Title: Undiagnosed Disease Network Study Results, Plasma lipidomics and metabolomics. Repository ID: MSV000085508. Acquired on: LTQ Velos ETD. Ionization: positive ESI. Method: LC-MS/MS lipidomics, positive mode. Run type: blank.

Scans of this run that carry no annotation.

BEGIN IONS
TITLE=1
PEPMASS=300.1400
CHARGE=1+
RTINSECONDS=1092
283.204 100
256.253 22
255.266 20
225.180 19
265.224 15
123.115 15
223.170 15
155.173 13
242.300 12
258.226 11
179.019 10
157.062 9
109.003 9
245.182 8
124.142 8
240.154 8
257.198 8
116.085 8
190.163 7
156.111 6
214.751 6
228.135 6
END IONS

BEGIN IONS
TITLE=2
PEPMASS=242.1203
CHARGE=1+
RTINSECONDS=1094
224.144 100
182.139 47
225.264 38
200.172 21
195.802 15
164.162 12
130.052 10
181.059 9
214.167 9
205.234 6
138.916 6
183.189 6
197.766 5
199.103 4
86.108 4
219.097 4
109.026 4
233.237 4
169.204 4
156.026 4
208.014 4
180.092 3
END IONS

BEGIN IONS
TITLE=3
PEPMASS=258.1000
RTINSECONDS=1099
241.146 100
198.950 20
137.102 17
198.099 17
240.187 16
211.798 8
183.194 8
217.243 7
241.997 7
125.062 6
197.029 6
186.142 6
165.092 5
172.110 4
123.118 4
190.010 4
231.153 4
141.147 4
112.081 3
168.161 3
184.105 3
144.063 3
END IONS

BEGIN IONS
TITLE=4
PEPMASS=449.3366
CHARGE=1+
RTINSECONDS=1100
328.834 100
123.116 79
337.236 68
109.101 61
95.085 53
151.148 41
431.312 39
333.240 36
364.662 36
206.105 34
389.202 32
388.767 31
155.053 31
108.088 30
445.177 30
END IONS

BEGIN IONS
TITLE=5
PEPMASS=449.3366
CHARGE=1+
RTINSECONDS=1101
431.264 100
389.276 24
440.347 17
391.200 15
432.277 11
433.126 10
413.222 9
405.210 9
123.161 7
361.197 7
277.225 7
408.091 7
291.100 7
403.385 6
365.157 6
407.246 6
351.191 6
375.305 5
321.356 5
426.025 5
151.183 5
305.162 5
END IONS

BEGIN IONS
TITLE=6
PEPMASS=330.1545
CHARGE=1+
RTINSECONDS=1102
207.120 100
313.178 71
185.968 41
268.205 28
312.217 21
272.137 17
269.332 16
270.147 11
295.289 10
145.114 8
311.078 8
285.326 8
245.173 7
271.184 7
258.025 7
254.043 6
302.782 5
300.144 5
183.032 5
185.111 5
237.219 4
274.294 4
END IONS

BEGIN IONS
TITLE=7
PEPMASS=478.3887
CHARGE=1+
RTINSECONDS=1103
460.262 100
419.234 27
461.245 25
349.129 22
418.029 20
297.114 20
392.872 14
420.116 12
346.859 11
443.287 10
391.261 10
343.121 10
437.140 9
347.961 8
357.139 8
459.231 7
241.164 7
405.162 7
151.166 6
149.064 6
423.267 6
469.048 5
END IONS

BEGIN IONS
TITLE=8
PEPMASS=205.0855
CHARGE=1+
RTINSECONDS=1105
205.086 100
104.070 8
163.112 7
159.116 6
177.092 6
155.922 6
142.863 5
172.889 5
END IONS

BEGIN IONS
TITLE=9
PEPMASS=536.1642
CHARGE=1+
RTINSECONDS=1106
281.051 100
299.062 71
415.037 56
149.045 49
341.018 17
344.977 17
147.066 14
221.085 14
326.966 12
223.064 11
359.029 11
167.056 6
239.095 4
503.108 4
225.043 4
355.070 3
297.083 2
207.032 1
283.030 1
399.006 1
END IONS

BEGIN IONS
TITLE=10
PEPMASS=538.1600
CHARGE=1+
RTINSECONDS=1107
417.035 100
283.048 100
281.051 91
149.045 86
301.059 76
299.062 60
282.052 41
300.062 25
343.015 24
346.974 23
147.066 22
151.042 21
221.084 19
361.026 18
328.964 17
416.037 15
415.037 14
223.066 14
150.044 12
344.976 10
167.056 10
345.978 10
END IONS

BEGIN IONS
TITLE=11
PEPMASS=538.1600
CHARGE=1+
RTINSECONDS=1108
520.977 100
504.994 44
282.997 12
280.995 10
282.091 5
301.004 4
504.207 4
298.845 3
519.607 2
300.039 1
END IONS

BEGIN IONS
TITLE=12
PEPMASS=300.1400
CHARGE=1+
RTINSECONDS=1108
283.237 100
282.335 62
240.218 37
151.062 16
88.050 10
123.008 9
129.991 9
269.854 8
198.941 6
256.014 6
176.041 5
258.238 5
166.178 4
242.291 4
136.085 4
258.968 3
204.006 3
236.191 3
185.191 3
81.987 2
165.159 2
179.075 2
END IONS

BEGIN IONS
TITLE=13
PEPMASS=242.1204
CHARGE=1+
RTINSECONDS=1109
223.957 100
182.037 93
225.109 43
182.998 20
207.163 19
196.211 19
206.111 13
185.052 12
169.012 12
213.071 9
201.925 8
170.096 7
209.781 7
99.060 7
153.001 6
200.040 5
184.120 5
124.032 5
164.182 5
198.237 5
106.106 5
96.131 4
END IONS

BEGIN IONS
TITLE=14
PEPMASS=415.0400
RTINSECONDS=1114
357.124 100
397.288 84
302.183 81
396.396 80
326.975 41
301.206 33
283.136 19
398.350 17
255.167 13
209.098 12
371.321 12
303.333 11
341.066 11
355.138 10
329.280 10
379.303 10
123.082 10
374.071 9
356.314 9
345.034 9
195.106 8
354.240 8
END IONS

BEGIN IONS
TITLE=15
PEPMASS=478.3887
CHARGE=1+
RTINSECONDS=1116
460.253 100
461.293 33
419.158 32
418.084 28
349.247 23
420.275 20
297.143 19
392.777 18
405.179 18
347.177 17
415.084 14
357.111 12
370.866 11
343.092 11
348.416 10
437.103 10
151.118 10
443.261 9
421.303 9
403.290 9
241.064 8
397.084 7
END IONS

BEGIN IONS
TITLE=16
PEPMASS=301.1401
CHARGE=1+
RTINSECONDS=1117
240.288 100
301.137 26
283.186 17
241.160 10
259.209 9
269.229 8
213.098 6
136.916 4
185.072 4
163.107 3
256.928 3
245.114 3
209.014 3
177.175 3
107.010 2
132.968 2
171.106 2
280.902 1
143.098 1
216.816 1
END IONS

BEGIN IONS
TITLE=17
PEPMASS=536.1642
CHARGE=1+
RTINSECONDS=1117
281.051 100
299.062 71
415.037 52
149.045 51
341.017 16
344.976 16
221.084 15
147.066 14
326.966 11
223.064 11
359.029 11
167.055 5
239.095 4
225.043 4
355.069 3
503.106 3
297.083 2
283.030 1
399.005 1
207.031 1
END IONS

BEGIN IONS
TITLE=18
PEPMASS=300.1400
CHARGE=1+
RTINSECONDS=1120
283.167 100
282.223 89
265.237 30
223.148 29
212.090 26
240.199 23
106.968 22
99.880 19
227.103 15
243.952 13
242.085 13
202.126 10
270.270 9
244.861 9
237.055 9
254.094 9
239.290 7
168.006 7
195.051 7
130.080 6
264.083 5
196.007 5
END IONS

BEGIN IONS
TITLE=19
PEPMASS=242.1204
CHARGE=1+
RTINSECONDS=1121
224.159 100
182.133 78
225.119 41
165.149 24
223.227 22
200.037 21
200.768 18
169.078 18
110.105 16
80.990 12
183.053 12
173.179 12
184.195 11
109.094 11
186.110 10
185.131 10
126.034 9
207.245 8
141.987 7
170.148 6
156.033 5
138.149 5
END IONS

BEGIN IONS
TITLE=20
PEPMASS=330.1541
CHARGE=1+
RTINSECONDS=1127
207.165 100
313.088 34
312.217 30
186.033 19
269.247 17
268.236 16
270.079 12
258.101 11
255.072 10
186.994 9
311.086 7
256.079 7
244.990 6
145.119 6
250.999 6
213.126 6
169.091 6
271.162 6
119.091 5
295.257 5
267.189 5
222.850 4
END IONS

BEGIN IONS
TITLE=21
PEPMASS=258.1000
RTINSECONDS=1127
241.194 100
240.181 47
198.045 20
223.162 19
199.009 16
139.006 9
168.921 9
132.982 8
200.096 8
113.995 7
239.280 7
135.128 7
213.079 6
217.060 5
215.043 4
234.950 4
191.012 4
213.881 4
222.132 3
188.054 3
230.198 3
110.009 3
END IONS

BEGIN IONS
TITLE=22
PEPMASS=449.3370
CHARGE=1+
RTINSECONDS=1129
431.199 100
449.332 54
389.207 37
440.525 23
432.257 18
391.214 17
413.332 15
123.004 12
337.285 10
361.378 10
335.144 10
421.358 9
403.475 9
364.875 9
417.334 9
375.243 9
422.061 8
317.190 8
371.229 8
149.035 8
291.287 6
319.309 6
END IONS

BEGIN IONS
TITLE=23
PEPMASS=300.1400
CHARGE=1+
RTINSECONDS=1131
283.118 100
282.196 87
240.228 30
123.022 18
172.175 16
127.019 9
215.258 9
245.239 9
156.090 8
265.327 7
227.263 7
242.062 7
170.998 7
155.082 6
182.172 6
241.089 5
167.071 5
190.968 5
100.979 4
224.025 4
212.081 4
80.983 4
END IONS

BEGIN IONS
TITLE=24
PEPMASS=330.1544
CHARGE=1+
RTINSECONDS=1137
207.076 100
313.226 35
186.020 19
312.252 17
268.338 13
272.190 9
145.188 9
269.256 7
244.950 5
285.238 5
197.018 5
270.255 4
123.109 4
284.218 4
242.106 4
137.990 4
258.066 3
271.104 3
97.027 3
255.239 3
259.234 3
124.012 3
END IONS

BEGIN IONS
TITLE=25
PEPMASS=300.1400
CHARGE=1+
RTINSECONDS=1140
283.157 100
282.174 78
276.950 46
215.071 23
258.174 20
152.036 18
264.322 16
254.148 16
238.102 14
245.012 12
166.183 9
242.001 8
210.008 6
196.961 6
184.064 6
241.279 5
217.115 5
107.081 5
225.159 4
223.125 4
228.954 4
155.078 4
END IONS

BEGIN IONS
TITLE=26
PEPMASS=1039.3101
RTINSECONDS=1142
705.344 100
691.370 61
953.834 60
1021.667 57
1020.803 43
979.280 42
1007.590 40
1003.636 35
954.571 31
921.550 29
662.655 28
995.518 26
379.298 25
894.022 24
821.864 24
1016.915 23
923.194 22
804.523 21
673.547 21
924.420 20
982.152 19
797.376 19
END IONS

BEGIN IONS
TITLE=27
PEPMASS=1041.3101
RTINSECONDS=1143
1023.448 100
956.302 100
1005.697 50
983.486 36
981.683 33
819.410 27
1010.101 26
925.030 24
979.797 24
237.039 24
417.450 23
995.556 18
836.501 17
953.033 17
1013.801 17
707.313 15
1003.601 13
915.090 12
896.886 12
920.164 12
730.502 12
650.692 11
END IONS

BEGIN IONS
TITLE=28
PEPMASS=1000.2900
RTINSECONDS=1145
982.607 100
981.967 30
940.051 30
963.904 19
329.136 18
883.700 17
910.535 17
914.994 16
973.228 14
799.400 13
940.831 12
838.130 12
887.769 11
810.427 11
956.096 11
604.605 11
941.702 10
864.911 10
786.631 9
429.056 9
500.492 9
926.878 9
END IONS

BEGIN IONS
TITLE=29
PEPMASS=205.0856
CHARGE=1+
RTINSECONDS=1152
205.086 100
104.070 9
163.968 6
177.090 5
111.841 5
100.112 4
184.871 4
166.177 4
103.935 4
END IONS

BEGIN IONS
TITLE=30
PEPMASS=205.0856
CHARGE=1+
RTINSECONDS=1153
148.956 100
164.047 15
159.058 10
186.927 8
104.064 8
163.025 7
109.101 6
177.153 6
104.988 4
135.113 4
127.091 3
161.089 2
119.022 2
113.134 1
123.104 1
147.100 1
END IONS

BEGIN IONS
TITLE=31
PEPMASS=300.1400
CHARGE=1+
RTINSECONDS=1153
282.206 100
283.081 85
123.089 28
239.953 22
179.001 15
111.943 12
244.305 12
96.942 11
272.149 10
69.096 9
167.173 8
195.852 8
125.008 7
101.102 6
195.047 5
194.000 5
208.202 5
264.289 4
170.195 4
257.176 4
206.181 4
242.957 3
END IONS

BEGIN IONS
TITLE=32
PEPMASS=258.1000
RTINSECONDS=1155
241.137 100
197.995 21
212.159 18
152.945 9
111.106 6
199.089 6
171.986 6
216.101 6
201.234 6
219.869 5
205.769 5
170.093 5
141.019 4
200.202 4
156.167 4
224.252 4
211.200 4
139.156 3
160.102 3
167.036 3
223.221 2
151.098 2
END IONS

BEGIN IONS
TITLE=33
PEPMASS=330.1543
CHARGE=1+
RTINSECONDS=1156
207.104 100
312.273 24
268.311 24
186.178 22
313.253 20
295.175 13
272.256 10
123.000 9
254.131 8
311.301 8
251.923 7
271.280 6
256.244 5
221.190 5
245.120 5
212.942 5
258.183 5
187.066 5
182.111 4
230.157 4
277.225 3
267.168 3
END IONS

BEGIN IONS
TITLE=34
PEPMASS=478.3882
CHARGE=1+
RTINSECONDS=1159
460.304 100
461.305 80
418.321 28
419.279 27
391.207 27
349.313 24
442.377 21
297.070 21
469.260 20
405.211 19
420.284 15
393.018 14
347.333 13
357.222 12
421.273 12
437.130 10
443.493 10
343.230 10
165.100 8
415.331 8
394.065 8
181.183 7
END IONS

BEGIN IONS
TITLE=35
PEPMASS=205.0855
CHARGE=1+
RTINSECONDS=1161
205.086 100
163.112 9
163.968 7
103.005 4
184.219 4
182.073 4
END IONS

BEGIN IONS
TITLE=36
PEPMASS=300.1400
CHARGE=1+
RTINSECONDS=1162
283.212 100
282.281 40
240.068 23
284.033 11
106.072 9
94.955 5
180.835 4
236.131 4
153.189 3
124.076 2
172.126 2
264.284 2
194.240 2
114.082 2
268.247 2
181.934 1
167.896 1
169.984 1
END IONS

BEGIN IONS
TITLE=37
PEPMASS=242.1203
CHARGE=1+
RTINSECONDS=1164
223.933 100
182.038 94
225.100 30
200.076 30
214.092 23
196.159 20
120.990 20
169.180 17
199.133 15
206.233 14
138.971 14
183.065 14
171.157 13
207.142 13
201.083 12
125.944 11
144.170 10
80.957 9
198.022 9
195.189 7
185.063 7
155.140 7
END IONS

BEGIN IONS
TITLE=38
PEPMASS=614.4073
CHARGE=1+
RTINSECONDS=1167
597.455 100
596.496 44
415.251 26
579.276 15
528.933 11
585.353 9
595.686 8
584.410 8
572.431 6
554.475 6
529.873 5
553.521 5
END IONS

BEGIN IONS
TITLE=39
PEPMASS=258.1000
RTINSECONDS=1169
241.127 100
240.202 50
199.167 26
187.163 16
198.116 13
181.148 11
239.111 9
201.204 8
189.994 7
212.132 6
127.871 6
216.117 5
172.922 5
214.008 4
202.010 4
141.013 4
100.135 4
125.017 3
146.078 3
149.996 3
190.944 3
222.216 3
END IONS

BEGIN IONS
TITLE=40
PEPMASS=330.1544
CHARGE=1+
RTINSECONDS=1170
207.168 100
313.208 22
312.220 18
186.028 18
268.266 17
311.277 9
270.107 8
272.295 7
137.080 7
269.314 6
245.028 5
123.158 5
295.359 5
259.161 5
124.063 5
267.190 5
258.141 4
242.236 4
211.133 4
289.266 4
200.148 3
253.032 3
END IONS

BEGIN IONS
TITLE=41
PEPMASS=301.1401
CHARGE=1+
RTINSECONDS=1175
240.216 100
283.235 58
255.188 40
245.176 34
187.182 25
159.010 22
119.121 20
284.218 17
266.172 14
155.077 13
257.016 13
260.068 11
213.190 10
180.119 9
197.190 8
209.207 8
163.901 6
254.119 6
242.005 5
188.941 5
112.975 5
105.982 4
END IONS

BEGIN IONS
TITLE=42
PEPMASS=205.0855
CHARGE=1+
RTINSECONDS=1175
205.086 100
105.073 8
163.113 7
163.969 7
182.795 6
131.929 5
129.918 4
END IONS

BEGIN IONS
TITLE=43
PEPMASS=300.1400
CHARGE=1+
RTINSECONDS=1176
283.163 100
282.308 82
226.020 26
260.176 21
265.137 19
227.249 16
240.012 16
264.103 15
228.020 14
214.167 12
212.956 12
195.190 11
281.230 10
106.062 9
182.113 9
241.207 8
100.114 8
272.251 8
99.064 8
238.935 8
154.203 8
257.810 7
END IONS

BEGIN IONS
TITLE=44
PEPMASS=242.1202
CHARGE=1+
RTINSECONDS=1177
181.993 100
224.081 89
225.059 53
196.125 24
223.166 20
125.891 10
110.090 9
153.987 8
182.823 7
212.095 7
165.045 7
129.990 6
121.029 6
157.117 5
201.001 5
170.145 4
94.962 4
151.021 4
206.223 4
169.114 4
123.090 4
166.043 4
END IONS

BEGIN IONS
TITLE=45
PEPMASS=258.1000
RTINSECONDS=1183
241.082 100
240.217 56
199.022 23
180.117 7
229.914 7
155.095 6
173.098 5
158.062 5
223.213 5
113.064 5
196.891 4
239.073 4
216.177 4
128.054 4
168.084 4
134.970 3
143.177 3
134.102 3
190.191 3
220.172 2
227.869 2
118.945 2
END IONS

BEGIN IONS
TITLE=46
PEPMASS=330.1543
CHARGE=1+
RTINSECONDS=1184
207.075 100
313.149 39
186.024 29
312.266 26
268.255 20
272.158 15
255.134 8
145.053 8
258.078 7
269.316 7
253.211 7
124.021 6
256.037 5
238.762 5
181.056 5
284.241 5
267.192 5
143.081 5
151.867 4
254.178 4
213.005 4
285.271 4
END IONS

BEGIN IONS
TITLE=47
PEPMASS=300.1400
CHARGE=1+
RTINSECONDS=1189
282.282 100
283.175 98
240.183 28
254.199 24
270.708 24
136.131 20
167.041 19
245.056 19
212.108 18
265.243 17
94.012 15
281.323 15
273.193 15
131.155 13
169.956 13
105.973 12
197.119 12
148.120 11
151.954 10
214.779 10
181.015 9
229.892 8
END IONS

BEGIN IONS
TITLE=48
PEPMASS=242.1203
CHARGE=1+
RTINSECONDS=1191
182.053 100
224.130 81
206.181 30
225.093 22
200.069 20
169.122 20
183.128 16
196.080 13
165.118 9
223.135 9
106.068 9
201.179 8
142.040 7
195.038 7
196.998 7
98.062 7
138.970 6
81.084 6
184.166 5
145.035 5
213.929 4
209.968 4
END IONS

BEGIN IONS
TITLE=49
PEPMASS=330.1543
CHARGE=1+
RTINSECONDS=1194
207.221 100
313.209 28
186.060 25
312.210 21
268.215 17
245.065 12
267.208 8
272.191 8
284.252 7
255.235 7
270.212 7
145.117 6
197.049 6
256.174 5
294.210 5
271.273 5
187.189 4
124.109 4
169.112 4
248.123 4
311.171 4
165.152 4
END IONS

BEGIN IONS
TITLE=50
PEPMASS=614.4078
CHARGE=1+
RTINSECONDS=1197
597.408 100
596.566 48
415.184 31
579.378 20
227.198 9
585.389 8
556.300 8
584.377 6
554.385 6
578.280 5
529.110 5
595.609 5
END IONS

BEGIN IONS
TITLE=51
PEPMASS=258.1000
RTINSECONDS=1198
241.072 100
240.014 45
198.993 16
127.854 10
223.171 9
212.249 9
200.103 9
216.193 7
230.260 5
197.198 5
174.179 4
100.120 4
198.148 4
144.059 4
128.834 4
211.203 3
169.209 3
107.958 3
97.132 3
75.100 3
151.064 2
176.018 2
END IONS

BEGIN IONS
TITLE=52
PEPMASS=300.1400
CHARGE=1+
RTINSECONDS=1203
282.217 100
283.199 75
245.104 41
254.225 21
154.834 17
85.082 17
167.065 17
168.003 17
96.988 10
212.008 9
172.140 9
198.144 8
225.086 7
181.088 7
231.056 7
205.223 6
141.949 6
214.935 5
182.116 5
101.100 4
236.263 4
249.290 3
END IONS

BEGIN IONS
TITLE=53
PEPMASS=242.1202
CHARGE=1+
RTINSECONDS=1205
182.145 100
224.239 80
225.175 24
200.143 24
169.079 18
196.815 16
197.943 16
207.049 15
98.056 15
140.120 15
199.104 11
206.102 10
142.022 9
168.193 8
81.034 7
134.041 6
137.819 6
128.105 6
112.096 6
208.097 6
209.110 6
163.142 5
END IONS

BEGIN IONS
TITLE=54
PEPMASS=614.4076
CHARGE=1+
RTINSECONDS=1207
597.363 100
596.385 35
415.249 25
579.335 17
584.374 9
595.486 8
556.253 7
529.076 6
554.043 5
358.030 5
END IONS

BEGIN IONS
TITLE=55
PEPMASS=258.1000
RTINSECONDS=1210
241.154 100
240.261 70
198.943 20
213.143 19
190.053 17
198.046 15
215.988 15
230.133 14
196.772 11
163.064 10
239.185 8
223.134 8
137.059 8
222.137 7
147.170 7
181.085 6
182.065 6
212.080 5
190.948 5
220.066 4
167.126 4
214.245 4
END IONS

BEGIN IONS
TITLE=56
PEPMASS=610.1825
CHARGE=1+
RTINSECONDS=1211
355.070 100
221.085 34
285.010 22
281.051 21
149.045 16
400.985 16
299.062 15
415.037 11
356.070 11
266.999 10
239.095 10
418.995 5
147.066 4
344.977 4
326.966 3
489.056 3
225.043 2
167.056 2
401.986 2
222.085 2
282.052 2
286.010 2
END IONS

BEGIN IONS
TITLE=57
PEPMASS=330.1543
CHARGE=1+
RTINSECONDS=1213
207.044 100
313.156 44
268.316 31
312.209 25
186.018 23
272.255 20
270.146 18
269.212 14
273.232 12
196.965 12
311.369 12
284.298 11
245.118 10
145.128 10
294.197 8
256.178 8
295.139 8
123.134 8
254.944 6
186.970 6
246.068 5
253.211 5
END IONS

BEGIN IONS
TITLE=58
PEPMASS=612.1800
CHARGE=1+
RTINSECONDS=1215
357.067 100
355.070 62
356.070 44
221.084 34
149.045 23
402.982 20
281.051 18
285.009 17
223.080 15
417.035 14
283.048 14
287.006 14
299.061 11
222.084 11
239.095 10
266.998 9
301.059 9
282.051 8
286.010 8
268.995 7
147.065 7
400.983 7
END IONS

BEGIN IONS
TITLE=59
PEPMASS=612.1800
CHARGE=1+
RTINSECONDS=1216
356.988 100
354.994 55
356.015 36
579.096 9
280.924 5
373.031 4
221.023 4
282.963 3
595.051 3
222.972 2
281.948 2
372.099 2
222.076 2
371.037 2
267.006 2
417.003 2
491.024 2
END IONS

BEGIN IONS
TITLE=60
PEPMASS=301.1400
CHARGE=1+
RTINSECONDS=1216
240.126 100
283.061 34
163.180 17
227.222 12
271.266 12
241.059 11
245.090 10
259.134 10
213.162 9
273.199 8
243.047 6
136.941 6
183.098 5
113.036 4
197.906 4
158.981 4
256.089 4
246.132 4
265.299 3
142.994 3
123.092 3
187.123 3
END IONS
